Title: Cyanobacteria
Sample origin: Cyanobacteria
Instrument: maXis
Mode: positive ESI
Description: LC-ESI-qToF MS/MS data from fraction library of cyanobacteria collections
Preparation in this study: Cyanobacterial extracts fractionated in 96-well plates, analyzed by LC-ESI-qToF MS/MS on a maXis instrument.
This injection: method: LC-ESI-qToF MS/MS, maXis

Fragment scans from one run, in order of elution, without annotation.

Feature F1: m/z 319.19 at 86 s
55.31 / 51
64.46 / 57
132.14 / 97
137.17 / 73
147.95 / 68
162.97 / 1000
164.97 / 126
180.98 / 141
181.01 / 59
208.94 / 59
210.54 / 60
240.99 / 220
241.99 / 63
242.98 / 53
257.98 / 54
259.00 / 128
317.21 / 51
319.15 / 54
319.23 / 53

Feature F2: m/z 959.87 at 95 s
101.01 / 44
448.84 / 49
479.32 / 48
480.86 / 40
492.33 / 38
515.94 / 47
550.82 / 49
616.86 / 45
644.98 / 42
725.79 / 47
727.48 / 43
760.56 / 47
775.44 / 46
801.62 / 44
822.32 / 40
826.20 / 44
832.97 / 37
865.35 / 55
866.84 / 38
869.12 / 40
869.58 / 60
880.62 / 53
891.61 / 48
900.91 / 45
912.60 / 43
957.97 / 37
958.01 / 74
959.96 / 1000

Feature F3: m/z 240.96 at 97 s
69.56 / 35
83.06 / 47
113.06 / 31
116.37 / 38
126.53 / 36
130.74 / 39
130.94 / 36
146.45 / 32
152.95 / 34
162.98 / 1000
163.04 / 34
164.97 / 48
170.01 / 33
172.01 / 34
178.57 / 32
179.97 / 35
180.99 / 272
181.99 / 54
182.63 / 37
182.98 / 47
186.93 / 35
195.92 / 31
197.94 / 38
198.99 / 104
199.63 / 40
206.13 / 34
208.02 / 37
209.93 / 32
210.09 / 42
213.06 / 34
213.97 / 33
229.91 / 38
230.94 / 34
238.99 / 36
239.14 / 32
240.99 / 44

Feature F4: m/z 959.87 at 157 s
101.00 / 40
175.04 / 44
249.15 / 59
359.00 / 53
363.17 / 56
562.30 / 49
597.74 / 44
628.81 / 56
637.04 / 52
671.52 / 57
752.29 / 67
775.33 / 42
777.35 / 51
811.44 / 41
813.67 / 43
821.85 / 51
827.78 / 41
839.39 / 53
842.74 / 42
846.60 / 42
848.58 / 42
849.67 / 41
854.85 / 40
857.22 / 39
866.91 / 50
869.20 / 39
870.78 / 40
909.62 / 46
937.05 / 41
948.62 / 37
957.99 / 68
959.97 / 1000
960.15 / 52
960.26 / 48

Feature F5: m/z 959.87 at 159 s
100.30 / 44
167.61 / 57
207.11 / 42
273.05 / 35
355.08 / 40
432.21 / 33
442.29 / 39
449.71 / 37
458.02 / 43
460.61 / 38
633.73 / 34
704.44 / 34
723.88 / 42
786.42 / 39
808.73 / 38
825.01 / 38
826.30 / 33
826.90 / 40
840.15 / 41
840.23 / 33
843.27 / 40
843.66 / 37
858.38 / 38
858.78 / 41
874.66 / 42
874.73 / 52
883.23 / 41
907.94 / 49
909.38 / 44
909.71 / 50
958.02 / 39
959.70 / 41
959.78 / 33
959.84 / 36
959.97 / 1000

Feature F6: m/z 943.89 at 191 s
105.06 / 68
202.11 / 66
256.10 / 71
407.25 / 69
423.93 / 66
430.15 / 77
439.20 / 66
514.78 / 65
542.72 / 65
547.01 / 93
547.16 / 74
581.26 / 71
584.84 / 102
597.33 / 61
608.39 / 60
636.74 / 61
668.67 / 88
678.41 / 61
703.36 / 61
707.82 / 69
728.27 / 71
743.70 / 69
761.15 / 68
761.60 / 77
782.76 / 60
783.59 / 74
801.81 / 68
811.84 / 79
838.85 / 65
851.79 / 69
870.64 / 71
870.86 / 66
914.42 / 83
939.31 / 63
943.99 / 1000
944.11 / 72

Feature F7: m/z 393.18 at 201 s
113.31 / 83
139.11 / 150
155.11 / 92
165.13 / 75
172.29 / 72
179.71 / 78
189.17 / 72
193.07 / 75
207.10 / 84
213.14 / 73
222.08 / 92
235.08 / 87
237.15 / 89
250.10 / 72
272.12 / 72
282.94 / 84
297.13 / 95
302.45 / 87
311.04 / 92
311.19 / 78
312.93 / 130
313.20 / 73
316.16 / 73
326.63 / 83
333.92 / 73
342.09 / 81
345.12 / 86
350.24 / 93
351.92 / 92
360.97 / 77
374.22 / 87
391.07 / 92
391.17 / 210
391.21 / 297
391.56 / 80
393.23 / 1000

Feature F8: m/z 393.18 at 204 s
130.05 / 70
135.08 / 81
142.60 / 91
143.73 / 72
149.10 / 68
149.90 / 84
164.68 / 88
165.13 / 79
195.14 / 93
203.07 / 70
214.10 / 96
219.90 / 73
224.14 / 76
271.14 / 72
275.53 / 76
280.61 / 88
290.92 / 68
300.99 / 73
305.19 / 79
313.21 / 78
315.19 / 120
317.14 / 122
319.12 / 72
336.93 / 84
337.01 / 82
344.17 / 79
345.06 / 78
375.25 / 96
383.69 / 70
385.70 / 79
390.19 / 75
391.21 / 184
391.25 / 105
393.10 / 81
393.14 / 119
393.23 / 1000

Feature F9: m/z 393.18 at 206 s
96.09 / 89
104.24 / 113
121.10 / 146
149.03 / 101
151.08 / 124
154.49 / 96
198.99 / 101
200.08 / 108
207.09 / 110
247.14 / 91
257.82 / 94
261.15 / 101
269.08 / 92
277.65 / 89
285.63 / 96
287.20 / 89
288.63 / 98
289.18 / 112
306.10 / 89
311.19 / 91
313.89 / 185
315.20 / 94
331.19 / 87
331.24 / 94
346.15 / 101
349.89 / 89
353.13 / 99
373.20 / 106
373.24 / 87
377.61 / 110
383.18 / 106
384.24 / 92
386.69 / 112
391.21 / 505
393.18 / 134
393.23 / 1000

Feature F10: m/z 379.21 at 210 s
85.96 / 60
105.07 / 65
109.07 / 65
123.04 / 58
137.02 / 57
144.49 / 74
199.03 / 60
213.15 / 58
220.11 / 57
223.12 / 57
223.96 / 62
225.21 / 78
226.95 / 70
233.44 / 61
239.05 / 57
243.01 / 69
245.07 / 57
246.19 / 62
261.16 / 65
262.93 / 64
265.41 / 83
291.00 / 64
291.05 / 66
294.06 / 61
299.12 / 64
299.92 / 83
302.15 / 91
303.19 / 60
308.14 / 82
309.10 / 64
313.68 / 66
335.18 / 66
347.15 / 61
377.23 / 489
379.19 / 67
379.25 / 1000

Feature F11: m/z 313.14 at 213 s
51.42 / 83
84.35 / 63
105.07 / 67
135.06 / 71
149.58 / 70
149.82 / 71
157.01 / 67
161.05 / 73
164.57 / 63
177.05 / 65
181.45 / 84
200.15 / 70
214.93 / 79
217.14 / 61
224.14 / 79
230.15 / 69
232.96 / 61
234.16 / 61
235.01 / 62
235.13 / 108
238.65 / 92
240.03 / 71
241.15 / 61
250.12 / 62
250.94 / 73
253.08 / 71
270.29 / 71
284.59 / 86
290.16 / 75
290.92 / 73
292.42 / 65
302.35 / 78
311.16 / 179
311.26 / 248
311.35 / 67
313.18 / 1000

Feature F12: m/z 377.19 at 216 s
52.67 / 47
70.31 / 43
71.16 / 45
71.19 / 43
121.11 / 44
162.98 / 43
180.10 / 48
197.13 / 43
205.38 / 51
209.49 / 46
215.07 / 43
231.11 / 57
243.94 / 50
249.06 / 45
264.13 / 58
267.16 / 50
274.94 / 52
281.94 / 44
283.12 / 55
285.24 / 47
307.95 / 57
311.66 / 48
312.02 / 45
313.21 / 57
318.15 / 52
322.15 / 45
335.98 / 50
342.19 / 51
346.16 / 67
350.51 / 55
351.49 / 49
353.13 / 54
360.30 / 50
375.22 / 342
377.23 / 1000
377.34 / 44

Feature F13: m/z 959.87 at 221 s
141.15 / 85
153.68 / 83
183.06 / 110
199.04 / 87
199.11 / 96
237.14 / 81
377.23 / 70
476.28 / 83
517.00 / 83
554.47 / 70
583.22 / 81
592.85 / 81
593.97 / 76
600.30 / 76
643.47 / 76
675.66 / 83
750.21 / 70
750.72 / 79
750.88 / 76
762.45 / 76
762.61 / 85
767.20 / 72
819.66 / 70
828.17 / 87
843.22 / 79
848.13 / 72
851.82 / 87
859.32 / 91
867.00 / 72
883.62 / 78
885.61 / 81
904.80 / 93
910.11 / 70
938.92 / 70
941.49 / 72
959.96 / 1000

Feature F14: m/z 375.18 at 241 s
133.03 / 72
135.05 / 83
181.12 / 75
184.94 / 66
188.17 / 66
193.16 / 64
201.13 / 88
219.13 / 81
220.93 / 67
222.91 / 64
224.05 / 67
235.14 / 67
249.18 / 67
261.14 / 64
264.01 / 66
277.14 / 67
285.02 / 70
296.97 / 80
298.93 / 66
305.19 / 72
306.34 / 64
313.09 / 64
313.53 / 66
317.39 / 70
322.05 / 64
332.58 / 64
338.93 / 66
342.18 / 70
347.34 / 70
357.20 / 114
359.18 / 70
373.16 / 69
373.20 / 105
373.30 / 66
375.13 / 70
375.22 / 1000

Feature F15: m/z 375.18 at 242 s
123.12 / 47
147.09 / 47
150.10 / 51
151.07 / 65
181.55 / 52
185.14 / 62
198.94 / 47
199.15 / 47
206.06 / 47
220.71 / 63
223.15 / 70
248.96 / 61
252.01 / 58
262.92 / 61
266.04 / 50
279.09 / 91
293.13 / 53
295.19 / 48
297.99 / 60
298.10 / 62
298.93 / 58
299.16 / 51
301.14 / 49
306.25 / 55
312.04 / 51
314.87 / 55
316.04 / 51
318.92 / 48
331.91 / 50
333.87 / 48
334.67 / 51
361.22 / 49
363.66 / 54
373.19 / 99
374.97 / 65
375.21 / 1000

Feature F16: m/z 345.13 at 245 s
113.15 / 42
136.05 / 44
145.10 / 48
158.71 / 54
163.08 / 47
165.07 / 101
179.11 / 45
188.07 / 42
192.12 / 43
201.06 / 41
211.02 / 52
221.96 / 48
224.94 / 48
225.70 / 43
230.85 / 52
238.94 / 44
254.88 / 46
265.01 / 62
265.04 / 53
268.95 / 57
269.93 / 45
280.82 / 46
281.92 / 43
282.21 / 51
284.22 / 50
289.99 / 46
297.95 / 46
298.92 / 41
305.14 / 41
306.60 / 61
325.08 / 42
325.14 / 41
327.07 / 41
343.15 / 41
343.20 / 43
345.17 / 1000

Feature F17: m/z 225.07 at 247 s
67.56 / 114
70.68 / 96
75.79 / 114
82.41 / 117
96.96 / 85
109.10 / 135
121.06 / 93
121.10 / 96
122.04 / 114
126.72 / 126
137.14 / 94
140.96 / 144
145.93 / 101
148.99 / 100
149.20 / 85
151.08 / 107
151.12 / 103
153.09 / 93
159.12 / 96
160.49 / 109
162.73 / 101
165.07 / 267
165.13 / 249
166.96 / 148
170.02 / 87
175.48 / 110
181.99 / 123
184.97 / 91
194.58 / 103
197.10 / 1000
197.44 / 116
198.10 / 185
199.09 / 91
211.48 / 117
225.09 / 742
225.15 / 125

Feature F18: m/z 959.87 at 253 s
96.51 / 64
153.07 / 67
226.95 / 87
269.11 / 59
288.93 / 63
301.18 / 55
333.17 / 66
360.51 / 67
372.18 / 59
375.89 / 60
389.19 / 56
437.14 / 59
474.82 / 60
575.25 / 55
636.75 / 57
687.87 / 72
714.98 / 55
749.82 / 68
753.75 / 55
769.47 / 61
790.89 / 60
804.15 / 59
809.86 / 68
844.93 / 57
863.76 / 59
874.46 / 75
874.78 / 56
879.11 / 94
884.74 / 60
900.80 / 63
911.68 / 72
921.51 / 63
937.19 / 66
949.30 / 56
958.05 / 76
959.96 / 1000

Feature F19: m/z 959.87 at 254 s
179.14 / 46
308.91 / 46
319.16 / 39
323.17 / 40
361.24 / 47
405.21 / 44
692.77 / 40
710.72 / 46
725.40 / 55
735.18 / 39
752.23 / 47
760.03 / 56
766.13 / 42
766.87 / 48
777.08 / 46
798.23 / 39
803.73 / 40
819.70 / 43
828.12 / 38
832.20 / 48
836.85 / 49
851.72 / 49
854.72 / 38
854.76 / 44
859.46 / 43
862.84 / 39
866.24 / 40
869.20 / 47
871.05 / 44
873.28 / 39
873.66 / 50
876.15 / 48
877.60 / 43
906.82 / 61
907.73 / 42
959.96 / 1000

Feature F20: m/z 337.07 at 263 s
101.07 / 43
121.08 / 51
123.08 / 44
136.97 / 43
141.03 / 47
152.83 / 49
155.08 / 41
167.85 / 43
180.08 / 41
192.11 / 43
197.98 / 43
211.13 / 42
224.02 / 57
253.23 / 49
257.97 / 51
260.93 / 42
272.77 / 42
273.21 / 46
276.95 / 49
280.94 / 43
282.92 / 43
283.05 / 47
286.02 / 56
289.53 / 43
293.21 / 43
293.52 / 46
298.95 / 47
298.99 / 43
299.19 / 46
314.75 / 57
333.86 / 43
335.15 / 44
335.22 / 186
337.11 / 1000
337.24 / 51
337.27 / 69

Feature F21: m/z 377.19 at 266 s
123.11 / 54
123.48 / 47
130.98 / 43
142.62 / 56
145.12 / 47
160.96 / 43
172.74 / 43
197.05 / 44
222.89 / 45
224.82 / 43
238.03 / 46
249.15 / 72
255.23 / 46
256.24 / 47
267.13 / 44
267.16 / 89
272.89 / 48
279.02 / 43
279.16 / 45
279.63 / 59
282.06 / 43
289.79 / 45
298.92 / 45
301.00 / 46
301.18 / 54
303.13 / 53
312.41 / 49
318.18 / 47
335.04 / 50
343.17 / 57
345.95 / 55
356.89 / 48
361.96 / 43
375.16 / 86
375.21 / 318
377.23 / 1000

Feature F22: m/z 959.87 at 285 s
199.10 / 31
288.92 / 38
333.12 / 28
406.93 / 34
447.36 / 42
451.25 / 34
469.17 / 28
590.46 / 37
616.69 / 44
628.87 / 29
660.75 / 28
685.10 / 46
689.76 / 38
725.39 / 28
748.54 / 41
774.64 / 33
782.87 / 37
786.90 / 33
796.21 / 31
803.48 / 29
805.44 / 28
827.17 / 36
829.81 / 46
845.38 / 31
863.35 / 41
863.67 / 37
867.77 / 35
869.68 / 28
870.68 / 30
889.98 / 34
894.65 / 34
896.65 / 28
898.70 / 31
949.48 / 28
958.03 / 29
959.97 / 1000

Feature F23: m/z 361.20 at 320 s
119.09 / 23
133.10 / 22
163.43 / 23
178.51 / 24
185.05 / 35
201.17 / 24
205.04 / 28
226.95 / 24
232.93 / 61
234.64 / 29
247.15 / 24
249.14 / 22
274.14 / 24
276.13 / 24
277.44 / 25
281.91 / 22
284.03 / 29
284.30 / 23
304.93 / 27
305.41 / 27
309.10 / 27
314.21 / 23
316.14 / 28
316.24 / 30
320.90 / 28
321.90 / 26
322.47 / 26
328.21 / 26
336.08 / 23
345.06 / 24
345.19 / 27
351.68 / 25
352.17 / 25
358.15 / 23
359.22 / 257
361.23 / 1000

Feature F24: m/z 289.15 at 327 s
97.10 / 40
107.97 / 34
122.06 / 39
141.48 / 35
151.19 / 33
154.94 / 34
158.13 / 32
160.87 / 36
161.02 / 35
172.18 / 33
178.94 / 37
197.98 / 34
207.07 / 33
208.95 / 45
213.46 / 37
215.01 / 37
219.17 / 40
222.09 / 32
226.08 / 35
226.65 / 36
233.91 / 45
237.06 / 38
243.13 / 39
245.18 / 35
247.17 / 33
254.77 / 37
255.59 / 34
260.68 / 32
273.18 / 33
279.93 / 39
281.53 / 40
282.12 / 42
287.13 / 34
287.20 / 59
287.31 / 50
289.18 / 1000

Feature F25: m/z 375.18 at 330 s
62.62 / 59
107.04 / 61
159.08 / 59
160.43 / 62
163.05 / 73
165.05 / 65
180.58 / 68
187.08 / 63
188.63 / 61
213.34 / 73
227.08 / 73
235.08 / 73
249.10 / 62
256.12 / 73
256.58 / 81
263.18 / 81
266.37 / 66
276.24 / 73
279.87 / 62
287.16 / 62
289.18 / 81
294.90 / 65
295.98 / 61
298.18 / 65
301.18 / 131
301.21 / 62
301.87 / 65
311.82 / 61
329.18 / 323
331.21 / 77
335.94 / 63
357.20 / 152
369.99 / 61
373.15 / 68
373.20 / 520
375.21 / 1000

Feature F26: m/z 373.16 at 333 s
53.60 / 79
58.73 / 79
67.28 / 116
102.65 / 79
115.42 / 89
165.98 / 79
231.90 / 99
232.86 / 83
261.14 / 101
263.12 / 207
265.26 / 99
273.00 / 91
277.11 / 114
277.95 / 85
295.17 / 79
295.23 / 91
296.13 / 83
303.21 / 83
305.18 / 85
329.17 / 251
329.20 / 95
329.89 / 79
335.11 / 83
341.11 / 108
345.88 / 95
350.36 / 124
352.13 / 91
353.21 / 85
354.59 / 81
354.89 / 81
355.41 / 101
363.16 / 85
371.17 / 389
371.21 / 79
373.20 / 1000
373.30 / 83

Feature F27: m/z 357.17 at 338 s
107.17 / 59
143.09 / 57
143.11 / 58
181.06 / 69
206.59 / 94
220.50 / 56
220.93 / 63
224.93 / 62
230.13 / 56
236.16 / 68
253.06 / 57
253.17 / 61
255.88 / 54
268.10 / 56
279.17 / 58
280.93 / 82
281.16 / 64
288.92 / 136
290.94 / 62
291.96 / 65
297.19 / 62
298.71 / 56
300.91 / 61
304.19 / 61
319.90 / 61
320.39 / 65
325.03 / 61
331.42 / 56
333.19 / 63
338.41 / 58
341.27 / 59
355.15 / 117
355.18 / 56
355.22 / 69
357.14 / 161
357.20 / 1000

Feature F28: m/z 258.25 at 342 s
70.25 / 54
85.14 / 74
119.03 / 63
119.45 / 57
120.98 / 58
131.96 / 53
147.13 / 62
159.12 / 54
163.15 / 58
169.12 / 52
176.54 / 68
182.16 / 55
183.07 / 57
187.18 / 54
194.92 / 52
197.08 / 61
197.79 / 61
198.14 / 57
198.89 / 61
200.92 / 95
201.11 / 54
202.96 / 55
207.18 / 57
213.57 / 58
214.62 / 59
216.94 / 54
220.18 / 57
227.11 / 53
234.94 / 71
236.95 / 74
238.09 / 53
253.28 / 70
254.96 / 52
256.09 / 52
256.26 / 84
258.28 / 1000

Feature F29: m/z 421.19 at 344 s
137.02 / 83
147.12 / 77
149.03 / 89
158.96 / 74
161.02 / 74
163.08 / 77
221.99 / 77
224.91 / 77
226.95 / 69
288.92 / 118
295.19 / 81
301.08 / 86
307.13 / 96
308.90 / 76
309.13 / 94
311.14 / 79
314.38 / 79
321.11 / 74
329.21 / 71
333.03 / 86
341.20 / 76
345.08 / 83
345.23 / 71
348.91 / 74
350.16 / 74
360.83 / 69
378.87 / 69
391.22 / 81
396.14 / 71
401.34 / 69
418.89 / 69
419.24 / 72
419.38 / 84
419.46 / 76
421.23 / 1000
421.28 / 72

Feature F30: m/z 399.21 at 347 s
68.29 / 79
101.10 / 79
105.04 / 76
124.44 / 76
133.96 / 87
143.01 / 87
175.11 / 71
195.10 / 74
199.07 / 772
200.08 / 124
208.91 / 107
209.64 / 73
225.12 / 91
243.10 / 142
251.91 / 74
264.97 / 99
278.14 / 73
288.14 / 87
293.08 / 91
299.16 / 1000
300.17 / 124
301.16 / 79
303.14 / 81
312.85 / 73
319.17 / 76
330.19 / 73
332.93 / 82
337.04 / 96
338.89 / 86
352.17 / 84
373.24 / 73
383.25 / 81
397.19 / 86
397.41 / 77
399.06 / 100
399.25 / 552

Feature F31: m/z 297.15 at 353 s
45.86 / 35
58.71 / 37
80.52 / 41
81.37 / 34
106.49 / 33
112.48 / 52
128.36 / 39
136.81 / 40
152.99 / 38
153.14 / 46
158.93 / 34
184.03 / 41
194.02 / 35
197.04 / 36
205.04 / 43
214.91 / 44
216.10 / 41
231.21 / 34
236.92 / 35
259.29 / 37
261.46 / 33
262.91 / 40
263.56 / 42
267.93 / 44
275.27 / 44
277.22 / 34
278.91 / 46
280.01 / 34
280.23 / 37
281.19 / 59
281.44 / 34
286.01 / 33
288.43 / 38
295.17 / 77
295.22 / 38
297.18 / 1000

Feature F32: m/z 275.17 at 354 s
79.15 / 73
107.09 / 111
111.08 / 149
113.10 / 103
132.09 / 67
133.10 / 98
134.11 / 100
135.08 / 125
135.12 / 64
145.10 / 68
147.12 / 119
151.08 / 75
159.11 / 127
160.13 / 63
162.14 / 73
163.12 / 74
170.76 / 65
171.12 / 199
180.94 / 111
181.13 / 162
182.13 / 94
183.12 / 100
187.15 / 65
187.45 / 76
191.15 / 305
192.15 / 147
193.15 / 65
202.17 / 69
215.18 / 70
216.94 / 73
217.16 / 93
257.19 / 137
264.09 / 71
273.15 / 106
275.16 / 108
275.20 / 1000

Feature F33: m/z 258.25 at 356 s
58.92 / 56
84.61 / 60
106.71 / 69
139.25 / 56
146.34 / 54
153.47 / 49
161.13 / 60
179.97 / 62
184.07 / 53
186.01 / 61
186.59 / 60
197.17 / 49
198.93 / 65
205.13 / 65
206.19 / 67
207.17 / 63
208.99 / 64
211.14 / 51
212.91 / 53
214.99 / 51
215.92 / 52
216.95 / 66
217.59 / 49
218.93 / 51
233.07 / 56
236.15 / 54
238.98 / 78
241.07 / 51
241.95 / 60
244.45 / 51
244.96 / 63
253.07 / 51
256.26 / 55
256.30 / 215
256.74 / 49
258.28 / 1000

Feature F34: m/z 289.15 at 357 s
66.71 / 43
93.46 / 48
110.32 / 50
117.07 / 44
150.93 / 46
158.12 / 44
163.11 / 56
169.05 / 50
177.07 / 47
181.29 / 78
187.01 / 47
193.16 / 49
201.93 / 44
204.98 / 46
209.12 / 48
213.51 / 57
218.94 / 50
220.94 / 171
221.13 / 47
221.16 / 51
235.62 / 64
236.10 / 44
238.13 / 56
243.13 / 48
248.66 / 50
253.40 / 57
255.08 / 57
267.62 / 54
268.94 / 48
269.27 / 48
271.21 / 45
273.18 / 66
274.90 / 47
287.31 / 67
289.10 / 48
289.18 / 1000

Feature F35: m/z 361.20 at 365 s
59.35 / 29
124.99 / 27
125.09 / 29
137.09 / 26
150.64 / 24
154.25 / 25
155.07 / 24
156.99 / 27
158.96 / 51
177.13 / 31
177.73 / 28
182.29 / 31
195.10 / 28
223.10 / 27
225.73 / 28
226.95 / 40
228.64 / 27
235.94 / 30
251.20 / 30
273.04 / 26
278.90 / 28
286.33 / 28
289.52 / 27
289.93 / 26
306.87 / 26
317.22 / 31
319.18 / 31
320.91 / 25
328.24 / 26
331.16 / 38
335.39 / 29
345.23 / 26
359.07 / 29
359.22 / 1000
360.98 / 32
361.23 / 726

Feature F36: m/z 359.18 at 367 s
90.97 / 30
106.09 / 42
112.74 / 39
122.88 / 32
135.09 / 35
151.65 / 35
158.97 / 30
180.00 / 35
197.88 / 38
220.93 / 62
229.12 / 30
242.34 / 37
247.09 / 31
249.18 / 32
250.32 / 30
253.09 / 32
259.89 / 30
261.11 / 32
271.93 / 31
276.40 / 35
282.04 / 32
288.93 / 107
297.13 / 33
298.04 / 39
303.23 / 31
311.88 / 31
312.12 / 31
315.93 / 32
317.47 / 37
321.28 / 32
323.46 / 31
328.21 / 32
335.88 / 32
357.15 / 97
357.20 / 139
359.22 / 1000

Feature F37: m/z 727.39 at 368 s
123.12 / 83
183.10 / 79
270.97 / 83
289.19 / 97
329.24 / 79
343.22 / 79
347.21 / 81
385.03 / 85
407.36 / 74
413.05 / 95
444.12 / 124
475.28 / 83
495.52 / 85
504.59 / 83
507.78 / 74
545.76 / 88
557.25 / 79
611.00 / 76
613.36 / 85
614.73 / 74
622.31 / 103
622.44 / 81
628.24 / 88
635.80 / 79
637.81 / 81
638.68 / 90
639.37 / 79
653.93 / 97
659.23 / 81
659.42 / 76
669.81 / 74
670.53 / 99
724.39 / 171
724.44 / 74
725.29 / 76
727.46 / 1000

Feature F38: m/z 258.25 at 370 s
53.11 / 41
56.68 / 46
94.13 / 57
116.92 / 39
139.08 / 44
139.12 / 39
139.78 / 44
140.92 / 43
146.38 / 43
151.11 / 46
157.05 / 44
165.17 / 46
171.12 / 64
178.98 / 42
189.17 / 86
191.90 / 42
193.06 / 62
196.19 / 41
197.03 / 42
200.93 / 78
207.07 / 40
211.13 / 40
216.44 / 50
216.93 / 49
223.10 / 45
225.15 / 51
225.54 / 49
232.93 / 53
233.08 / 49
234.10 / 50
237.95 / 45
238.15 / 45
256.18 / 112
256.30 / 182
258.19 / 54
258.28 / 1000

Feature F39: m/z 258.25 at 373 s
64.69 / 41
73.69 / 48
107.09 / 45
107.97 / 36
113.06 / 41
146.65 / 40
149.14 / 51
151.12 / 51
160.08 / 45
160.10 / 42
170.01 / 46
172.09 / 37
178.98 / 39
179.96 / 39
185.01 / 39
190.60 / 39
194.45 / 45
197.63 / 37
205.43 / 41
216.93 / 109
218.15 / 42
218.94 / 45
221.12 / 37
226.61 / 45
228.72 / 37
229.83 / 52
234.40 / 51
241.14 / 37
241.20 / 44
244.93 / 48
256.10 / 47
256.26 / 40
256.30 / 334
257.96 / 55
258.15 / 38
258.28 / 1000

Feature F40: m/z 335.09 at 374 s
113.04 / 50
123.13 / 47
125.10 / 58
130.18 / 45
137.06 / 45
141.27 / 51
143.09 / 43
158.64 / 50
162.39 / 48
169.60 / 71
190.15 / 45
198.16 / 45
201.92 / 61
207.10 / 62
214.91 / 48
220.94 / 58
249.91 / 49
261.83 / 47
264.16 / 54
272.93 / 45
273.18 / 45
276.95 / 44
279.09 / 51
287.15 / 46
288.90 / 55
292.19 / 44
293.21 / 50
295.93 / 45
296.91 / 56
304.12 / 48
317.22 / 43
319.18 / 43
333.14 / 43
335.13 / 1000
335.19 / 78
335.22 / 183
